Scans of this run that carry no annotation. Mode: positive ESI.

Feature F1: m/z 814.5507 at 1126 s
805.745 (6), 797.632 (100), 796.850 (13), 754.683 (2), 629.680 (8), 283.252 (3), 255.204 (27)

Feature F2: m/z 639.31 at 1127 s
639.315 (22), 611.327 (14), 583.250 (100), 582.246 (21), 527.187 (30), 526.185 (13), 471.123 (3), 433.154 (3), 395.092 (7), 394.090 (8), 393.087 (4), 377.091 (2), 369.183 (16), 338.027 (2), 337.024 (3), 313.120 (2), 181.026 (3)

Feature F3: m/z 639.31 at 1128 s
611.351 (24), 584.003 (3), 583.297 (100), 582.530 (32), 581.582 (2), 527.229 (3), 369.185 (3)

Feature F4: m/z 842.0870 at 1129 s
825.705 (3), 825.012 (53), 823.699 (3), 486.090 (12), 468.012 (100), 466.692 (3), 339.989 (46)

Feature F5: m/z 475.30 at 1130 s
419.198 (100), 401.187 (45), 363.164 (61), 345.125 (26), 307.109 (18), 307.073 (9), 289.063 (4)

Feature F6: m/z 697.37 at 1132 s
680.433 (12), 679.591 (10), 678.748 (2), 669.546 (5), 639.369 (100), 638.543 (6), 637.407 (17), 628.302 (3), 611.475 (2), 610.550 (3), 591.323 (15), 323.361 (5)

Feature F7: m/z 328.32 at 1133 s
311.307 (16), 310.325 (100), 299.343 (4), 292.238 (2), 282.324 (3), 272.261 (2), 267.265 (25)

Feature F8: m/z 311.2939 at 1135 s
293.224 (44), 275.279 (85), 233.211 (22), 205.183 (15), 191.173 (30), 179.156 (22), 177.190 (10), 165.158 (43), 151.152 (100), 149.158 (12), 137.158 (26), 127.103 (16), 125.136 (12), 123.097 (33), 111.110 (11), 109.115 (48), 97.103 (10), 95.100 (25)

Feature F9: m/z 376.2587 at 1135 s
359.357 (53), 358.323 (100), 357.433 (18), 348.348 (6), 341.300 (19), 330.391 (6), 320.234 (8), 302.253 (35), 301.353 (6), 293.227 (61), 292.208 (10), 278.209 (6), 250.213 (7), 247.291 (5), 233.219 (7), 209.160 (6), 123.125 (6), 113.144 (7)

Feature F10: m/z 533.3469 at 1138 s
524.776 (35), 516.403 (35), 515.489 (100), 514.475 (8), 498.347 (7), 497.387 (11), 489.533 (7), 487.480 (11), 477.468 (20), 475.444 (17), 473.465 (22), 459.385 (12), 457.349 (8), 421.289 (26), 392.276 (19), 391.326 (7), 375.247 (7), 255.282 (37)

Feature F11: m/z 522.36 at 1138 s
522.355 (30), 504.345 (10), 184.073 (100), 104.107 (30)

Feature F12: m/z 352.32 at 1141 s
335.295 (100), 317.284 (21), 307.300 (10), 299.273 (6), 251.201 (5), 240.182 (10), 161.133 (7), 149.132 (6), 142.159 (8), 141.128 (6), 137.133 (10), 135.117 (6), 128.057 (16), 123.117 (21), 121.101 (6), 109.101 (25), 97.101 (5), 95.085 (29)

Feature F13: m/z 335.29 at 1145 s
317.309 (100), 299.262 (12), 289.216 (10), 279.157 (9), 277.226 (7), 265.308 (6), 251.182 (9), 237.235 (6), 235.148 (9), 233.204 (6), 223.137 (7), 195.070 (6), 193.208 (8), 191.233 (6), 165.164 (7), 149.059 (9), 137.122 (9), 123.111 (11)

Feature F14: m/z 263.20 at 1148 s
245.255 (100), 219.266 (6), 207.203 (7), 193.214 (5), 191.153 (5), 189.155 (12), 179.192 (18), 177.156 (5), 175.135 (32), 165.127 (16), 161.137 (10), 151.191 (16), 149.180 (24), 135.073 (15), 123.156 (19), 109.140 (8), 95.133 (4), 83.109 (5)

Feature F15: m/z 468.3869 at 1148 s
413.055 (100), 337.024 (5), 283.110 (5), 257.057 (3), 239.047 (42), 227.047 (14), 221.037 (3), 175.015 (3), 169.076 (7), 159.080 (10), 141.070 (15)

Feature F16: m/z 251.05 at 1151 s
233.136 (100), 215.172 (7), 209.056 (9), 205.230 (6), 195.063 (7), 193.242 (7), 191.217 (6), 181.119 (5), 177.192 (5), 167.193 (13), 163.182 (4), 153.105 (6), 151.113 (6), 149.165 (9), 135.061 (4), 125.105 (8), 123.098 (15), 109.135 (9)

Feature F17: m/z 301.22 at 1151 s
301.216 (100), 283.205 (2), 282.315 (1), 217.122 (64), 216.114 (2), 189.091 (12), 188.083 (4), 149.060 (2), 140.143 (2)

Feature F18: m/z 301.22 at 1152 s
284.306 (8), 283.256 (27), 273.232 (2), 245.177 (9), 243.287 (4), 231.228 (3), 227.233 (4), 217.139 (100), 203.223 (3), 201.193 (2), 189.144 (13), 175.228 (2), 149.106 (3), 135.163 (2)

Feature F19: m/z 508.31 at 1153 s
499.845 (13), 491.370 (99), 490.408 (100), 473.401 (10), 463.376 (13), 462.480 (5), 452.302 (5), 450.415 (6), 448.385 (6), 421.365 (7), 417.243 (14), 396.359 (11), 395.288 (19), 367.231 (9), 341.179 (27), 285.112 (25), 283.239 (11), 191.160 (10)

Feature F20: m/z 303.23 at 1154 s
285.251 (100), 257.216 (14), 247.185 (25), 245.263 (9), 233.190 (21), 229.243 (14), 219.165 (22), 217.093 (7), 205.134 (10), 203.193 (8), 201.159 (12), 191.117 (33), 189.132 (7), 181.141 (7), 177.202 (19), 163.181 (11), 149.074 (25), 135.054 (12)

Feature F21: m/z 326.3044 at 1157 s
326.308 (8), 309.266 (12), 308.287 (18), 298.278 (100), 291.290 (3), 290.336 (3), 284.275 (6)

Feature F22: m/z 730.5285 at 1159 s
713.550 (100), 712.913 (13), 387.270 (3), 309.205 (3), 255.235 (42)

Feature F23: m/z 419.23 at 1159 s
401.339 (5), 401.187 (15), 363.171 (100), 345.240 (5), 345.125 (21), 307.109 (84), 289.062 (8), 251.047 (22), 149.060 (3), 135.080 (2), 123.117 (4), 123.080 (12), 109.101 (4)

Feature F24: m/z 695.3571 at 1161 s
686.553 (100), 683.943 (3), 678.477 (25), 677.650 (29), 676.597 (5), 665.563 (6), 664.881 (5), 658.545 (3), 657.363 (3), 639.327 (10), 637.461 (10), 635.557 (4), 633.732 (5), 607.655 (4), 308.368 (3), 283.240 (9), 227.281 (4), 171.180 (5)

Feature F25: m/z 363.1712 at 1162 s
363.172 (28), 307.109 (97), 251.047 (100)

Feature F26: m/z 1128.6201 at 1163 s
1111.792 (35), 1110.992 (36), 1100.713 (24), 1093.642 (38), 1072.408 (19), 1030.554 (21), 969.774 (18), 939.548 (22), 929.465 (21), 891.365 (20), 655.013 (46), 654.004 (100), 598.297 (17), 577.273 (18), 520.334 (18), 519.233 (77), 423.185 (18), 381.315 (16)

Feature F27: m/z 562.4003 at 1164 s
554.005 (100), 545.425 (11), 544.506 (35), 543.609 (8), 531.927 (5), 527.358 (5), 526.296 (3), 515.519 (3), 504.546 (6), 499.345 (6), 495.704 (8), 476.388 (11), 475.439 (5), 454.458 (5), 450.505 (4), 432.749 (5), 352.335 (3), 312.745 (3)

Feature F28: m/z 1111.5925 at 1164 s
637.305 (3), 582.245 (35), 581.242 (38), 526.183 (16), 525.180 (23), 469.117 (4), 420.238 (4), 419.234 (5), 394.089 (5), 393.086 (14), 364.175 (46), 363.172 (100), 337.023 (15), 308.112 (26), 307.109 (74), 252.050 (8), 251.047 (36), 239.047 (3)

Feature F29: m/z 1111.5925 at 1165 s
638.383 (100), 637.397 (92), 582.293 (24), 581.300 (27), 526.219 (3), 525.233 (6), 476.291 (33), 475.349 (44), 474.652 (4), 420.246 (20), 419.235 (29), 364.167 (17), 363.172 (35), 308.105 (5), 307.088 (13), 252.031 (4), 251.034 (16)

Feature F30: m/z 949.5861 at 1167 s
475.297 (3), 419.235 (29), 363.172 (100), 307.109 (24), 251.047 (5)

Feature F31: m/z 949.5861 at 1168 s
475.943 (2), 475.258 (100), 419.190 (54), 363.145 (57), 307.104 (14), 251.049 (9)

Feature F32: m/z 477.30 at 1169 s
459.408 (5), 421.261 (100), 420.365 (40), 419.464 (6), 365.216 (10), 364.223 (7)

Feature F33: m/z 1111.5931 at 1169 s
637.305 (17), 581.242 (54), 525.180 (14), 419.234 (22), 393.086 (5), 363.172 (100), 307.109 (31), 251.046 (10)

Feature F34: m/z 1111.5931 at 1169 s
637.353 (100), 581.252 (26), 525.202 (4), 475.271 (43), 419.198 (25), 363.166 (27), 307.069 (9), 251.012 (10)

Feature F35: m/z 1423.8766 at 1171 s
1387.841 (8), 1365.343 (6), 1314.762 (5), 1289.787 (4), 1267.903 (7), 1029.762 (11), 1017.793 (12), 1006.771 (6), 949.685 (100), 948.607 (12), 947.715 (13), 946.840 (8), 933.938 (9), 895.419 (8), 819.433 (8), 778.372 (5), 749.678 (9), 607.384 (4)

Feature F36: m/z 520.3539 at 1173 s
475.297 (5), 419.234 (38), 363.172 (100), 307.109 (14)

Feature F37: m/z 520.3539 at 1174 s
503.297 (4), 502.433 (4), 475.957 (4), 475.225 (100), 419.177 (14)

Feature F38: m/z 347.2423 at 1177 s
330.172 (8), 329.291 (100), 311.268 (8), 291.102 (81), 289.281 (11), 235.144 (23), 225.172 (29), 221.235 (8), 207.120 (28), 195.172 (10), 193.148 (13), 191.186 (10), 189.168 (12), 179.198 (8), 165.186 (20), 151.095 (9), 123.163 (11), 109.136 (11)

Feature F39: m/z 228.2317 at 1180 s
211.178 (100), 210.202 (24), 193.170 (79), 186.803 (2), 186.097 (3), 175.138 (42), 166.006 (3), 150.122 (3), 132.986 (4), 129.120 (2), 123.031 (2), 60.029 (2)

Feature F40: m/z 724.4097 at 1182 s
715.908 (70), 707.562 (89), 706.652 (100), 705.729 (26), 704.627 (14), 698.489 (14), 692.571 (14), 689.626 (22), 688.714 (28), 687.589 (14), 666.627 (39), 664.571 (15), 661.481 (33), 659.641 (13), 638.471 (41), 626.235 (13), 539.521 (20), 468.380 (13)

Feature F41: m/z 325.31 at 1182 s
307.262 (20), 205.195 (16), 191.179 (15), 177.164 (14), 165.164 (34), 163.148 (26), 151.148 (42), 149.132 (18), 137.132 (48), 135.117 (21), 135.080 (18), 125.132 (16), 123.117 (100), 121.101 (25), 111.117 (38), 109.101 (89), 97.101 (42), 95.085 (53)

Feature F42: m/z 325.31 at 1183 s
325.307 (4), 307.259 (100), 298.291 (74), 289.248 (38), 284.255 (5), 279.279 (4), 269.200 (11), 265.210 (5), 251.236 (5), 193.137 (8), 191.136 (9), 177.111 (5), 165.189 (19), 151.115 (15), 141.152 (5), 137.138 (10), 123.098 (23), 109.105 (13)

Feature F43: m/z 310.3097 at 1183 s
293.332 (14), 292.277 (67), 278.235 (7), 274.250 (12), 268.297 (24), 265.290 (6), 254.229 (100), 252.288 (19), 251.237 (8), 240.244 (94), 226.223 (76), 212.205 (67), 194.249 (3), 184.176 (34), 151.157 (3), 142.148 (9), 138.170 (3), 111.108 (7)

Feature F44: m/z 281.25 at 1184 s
264.264 (23), 263.244 (100), 245.255 (20), 235.272 (37), 225.100 (7), 211.169 (6), 207.183 (22), 197.172 (10), 193.191 (5), 183.178 (8), 179.219 (9), 169.220 (7), 165.190 (8), 155.159 (7), 151.166 (9), 137.118 (9), 123.126 (9), 109.127 (6)

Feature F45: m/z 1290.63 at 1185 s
1273.807 (55), 1272.902 (81), 1262.981 (41), 1236.742 (100), 1148.712 (79), 1130.462 (57), 1083.772 (42), 1031.014 (48), 1018.708 (41), 1006.470 (66), 1004.611 (29), 972.198 (73), 964.042 (58), 927.652 (27), 869.516 (25), 827.842 (24), 794.678 (32), 593.485 (36)

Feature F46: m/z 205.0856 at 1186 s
187.170 (14), 163.171 (16), 159.083 (10), 149.062 (100), 135.117 (47), 121.136 (6), 107.146 (5)

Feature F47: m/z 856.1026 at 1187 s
839.036 (36), 837.804 (4), 499.997 (23), 482.014 (100), 436.053 (6), 339.988 (34)

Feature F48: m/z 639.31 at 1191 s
639.315 (21), 611.326 (16), 583.250 (100), 582.246 (22), 527.187 (30), 526.184 (14), 525.180 (2), 471.124 (2), 433.154 (4), 395.092 (7), 394.090 (7), 393.086 (5), 377.091 (2), 369.182 (18), 338.027 (3), 337.023 (2), 313.120 (2), 181.026 (3)

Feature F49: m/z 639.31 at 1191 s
611.366 (21), 583.315 (100), 582.503 (28), 527.265 (4), 369.203 (2)

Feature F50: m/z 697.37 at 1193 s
688.742 (2), 680.531 (15), 679.569 (10), 667.080 (2), 639.366 (100), 638.490 (6), 637.407 (12), 611.444 (2), 610.595 (9), 609.861 (3), 599.645 (3)

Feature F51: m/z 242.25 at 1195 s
237.887 (4), 236.952 (3), 225.186 (100), 224.228 (70), 215.178 (3), 214.211 (9), 213.065 (6), 207.230 (80), 205.246 (2), 189.136 (18), 180.106 (3), 166.067 (4), 165.051 (8), 160.035 (5), 152.996 (3), 135.168 (3), 129.168 (5), 111.011 (7)

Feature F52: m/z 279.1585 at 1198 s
149.023 (100)

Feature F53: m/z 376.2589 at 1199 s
359.223 (43), 358.300 (100), 357.425 (23), 348.339 (8), 341.313 (12), 320.276 (12), 302.222 (35), 293.226 (71), 292.272 (7), 247.210 (6), 233.192 (6), 209.090 (8), 149.083 (7), 131.098 (25), 123.106 (10), 113.099 (14), 99.039 (9), 95.086 (11)

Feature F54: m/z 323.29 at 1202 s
306.326 (4), 305.290 (100), 295.300 (4), 287.310 (20), 281.254 (4), 267.222 (7), 265.250 (19), 263.297 (3), 253.206 (3), 249.224 (4), 247.300 (4), 239.171 (5), 181.223 (4), 163.152 (5), 137.102 (5), 127.085 (3), 123.127 (14), 109.145 (10)

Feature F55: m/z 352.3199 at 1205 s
352.324 (39), 335.294 (100), 317.284 (20), 307.300 (9), 299.274 (7), 239.198 (8), 161.133 (6), 151.148 (5), 149.132 (5), 142.159 (7), 141.127 (7), 137.133 (11), 135.117 (5), 123.117 (19), 121.101 (7), 109.101 (23), 97.101 (6), 95.085 (28)

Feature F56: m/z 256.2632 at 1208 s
239.168 (35), 238.181 (100), 227.178 (4), 221.225 (12), 214.264 (22), 210.257 (6), 203.240 (4), 200.255 (37), 198.194 (4), 196.236 (39), 195.220 (8), 186.211 (8), 172.126 (8), 171.183 (6), 157.834 (11), 143.137 (4), 137.157 (8), 82.918 (6)

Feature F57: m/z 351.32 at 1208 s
333.299 (100), 315.376 (12), 305.337 (6), 295.251 (11), 293.356 (8), 249.025 (5), 239.158 (57), 229.264 (7), 197.202 (5), 191.185 (9), 189.236 (4), 166.935 (5), 165.171 (6), 151.156 (11), 127.083 (9), 123.132 (6), 109.116 (7), 95.110 (5)

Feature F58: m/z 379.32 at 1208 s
379.319 (100), 361.310 (29), 343.299 (11), 343.224 (21), 267.192 (8), 257.153 (9), 191.179 (8), 163.148 (10), 151.148 (19), 149.132 (16), 137.132 (14), 137.096 (10), 135.117 (9), 123.117 (26), 121.101 (12), 111.117 (10), 109.101 (33), 95.085 (14)

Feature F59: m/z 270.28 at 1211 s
253.312 (7), 252.309 (62), 234.235 (22), 228.795 (3), 228.152 (32), 220.237 (5), 214.200 (4), 212.258 (4), 211.236 (4), 210.153 (4), 206.170 (3), 192.237 (3), 172.207 (3), 158.156 (100), 137.111 (3), 124.033 (5), 123.164 (3), 122.121 (3)

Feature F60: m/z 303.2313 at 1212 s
303.232 (100), 285.221 (2), 219.138 (3), 215.143 (1), 201.127 (35), 191.107 (2), 177.091 (4), 175.112 (1), 173.096 (5), 149.060 (5), 135.080 (1)

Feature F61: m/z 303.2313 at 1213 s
285.183 (59), 275.294 (5), 257.270 (7), 247.107 (14), 245.228 (6), 233.133 (9), 219.100 (17), 217.229 (4), 205.221 (6), 203.207 (4), 201.145 (100), 191.117 (16), 181.177 (4), 177.127 (11), 165.155 (4), 163.137 (6), 149.049 (15), 135.078 (6)

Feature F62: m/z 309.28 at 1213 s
309.278 (100), 291.268 (5), 273.258 (2), 267.268 (10), 251.237 (13), 165.164 (5), 163.149 (2), 155.107 (2), 151.148 (4), 149.132 (3), 137.133 (5), 135.117 (2), 123.117 (8), 121.101 (3), 111.117 (3), 109.101 (10), 97.101 (5), 95.085 (7)

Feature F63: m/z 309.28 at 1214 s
291.258 (100), 277.240 (8), 273.263 (22), 267.241 (5), 263.205 (5), 253.227 (6), 251.232 (36), 233.236 (6), 225.128 (6), 207.204 (6), 165.204 (13), 151.100 (12), 137.083 (7), 123.107 (10), 111.128 (8), 109.092 (16), 97.083 (5), 95.076 (7)

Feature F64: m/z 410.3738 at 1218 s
393.334 (35), 392.384 (100), 382.339 (3), 378.414 (4), 375.375 (6), 374.406 (13), 369.279 (7), 366.353 (4), 365.277 (5), 364.436 (6), 354.416 (9), 350.407 (7), 337.346 (4), 336.323 (5), 298.362 (4), 289.240 (5), 282.327 (7), 138.096 (3)

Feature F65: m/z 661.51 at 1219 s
644.556 (15), 643.485 (32), 633.510 (21), 629.517 (18), 605.190 (21), 603.475 (25), 586.547 (11), 556.558 (18), 549.389 (100), 548.614 (14), 543.537 (10), 522.501 (50), 508.288 (43), 492.389 (16), 490.296 (10), 474.269 (47), 391.402 (9), 140.119 (10)

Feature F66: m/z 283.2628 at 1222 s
266.306 (4), 265.272 (100), 247.269 (35), 227.083 (12), 213.244 (5), 207.226 (5), 199.174 (6), 191.173 (5), 185.197 (5), 181.235 (4), 177.144 (4), 151.199 (5), 137.140 (11), 135.123 (4), 123.128 (11), 109.150 (6), 95.113 (6), 81.098 (5)

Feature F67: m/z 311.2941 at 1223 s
295.347 (3), 294.293 (100), 284.300 (69), 281.246 (11), 280.111 (5), 276.267 (11), 267.271 (3), 256.178 (2), 166.175 (2), 152.193 (2)

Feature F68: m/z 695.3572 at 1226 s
686.700 (100), 678.528 (29), 677.808 (47), 664.689 (4), 663.486 (4), 639.415 (11), 637.470 (7), 635.368 (6), 633.539 (4), 619.529 (3), 608.572 (3), 597.833 (4), 575.588 (3), 542.515 (3), 309.328 (7), 307.380 (5), 281.271 (4), 227.235 (6)

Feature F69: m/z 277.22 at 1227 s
259.197 (100), 221.252 (28), 219.242 (16), 207.240 (12), 203.137 (66), 193.236 (35), 189.229 (14), 179.200 (21), 175.125 (91), 165.090 (37), 163.211 (19), 161.114 (19), 151.172 (40), 149.106 (33), 135.097 (31), 123.124 (20), 109.133 (15), 95.053 (12)

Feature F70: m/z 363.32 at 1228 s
345.289 (100), 327.333 (10), 307.121 (32), 305.294 (10), 303.317 (9), 279.257 (5), 277.307 (5), 237.206 (6), 235.285 (7), 223.180 (5), 221.261 (5), 205.180 (5), 195.173 (6), 193.186 (9), 151.110 (10), 137.152 (5), 123.136 (11), 109.114 (6)

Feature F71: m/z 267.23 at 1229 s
267.232 (100), 249.221 (59), 231.211 (13), 221.226 (15), 197.154 (7), 183.138 (61), 179.143 (14), 165.164 (11), 165.127 (14), 151.148 (19), 141.091 (7), 137.133 (35), 123.117 (26), 113.060 (15), 111.117 (9), 109.101 (23), 97.101 (10), 95.085 (20)

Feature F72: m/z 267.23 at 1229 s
249.230 (100), 231.271 (10), 221.198 (15), 211.204 (4), 209.114 (4), 207.251 (3), 197.145 (6), 193.116 (3), 183.137 (19), 179.142 (5), 169.170 (5), 165.159 (10), 151.113 (6), 123.080 (11), 111.150 (4), 109.111 (6), 97.082 (4), 95.099 (4)

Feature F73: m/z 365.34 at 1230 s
347.294 (13), 309.200 (18), 191.180 (14), 165.164 (17), 163.148 (13), 151.148 (32), 149.132 (27), 137.132 (33), 137.096 (15), 135.117 (17), 123.117 (100), 123.080 (16), 121.101 (19), 111.117 (22), 109.101 (79), 107.085 (14), 97.101 (22), 95.085 (46)

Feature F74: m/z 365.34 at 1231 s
348.206 (6), 347.286 (100), 329.271 (15), 319.266 (4), 309.066 (12), 307.279 (11), 305.318 (6), 233.221 (4), 221.247 (4), 207.222 (4), 205.161 (7), 191.151 (5), 177.184 (4), 163.135 (4), 151.061 (7), 137.081 (4), 123.087 (15), 95.071 (4)

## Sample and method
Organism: Homo sapiens
Instrument: LTQ Orbitrap Velos
Treatment: icMERS-CoV infection
Material: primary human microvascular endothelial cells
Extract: MPLEx chloroform phase (lipids)
Time: 48 h
Method: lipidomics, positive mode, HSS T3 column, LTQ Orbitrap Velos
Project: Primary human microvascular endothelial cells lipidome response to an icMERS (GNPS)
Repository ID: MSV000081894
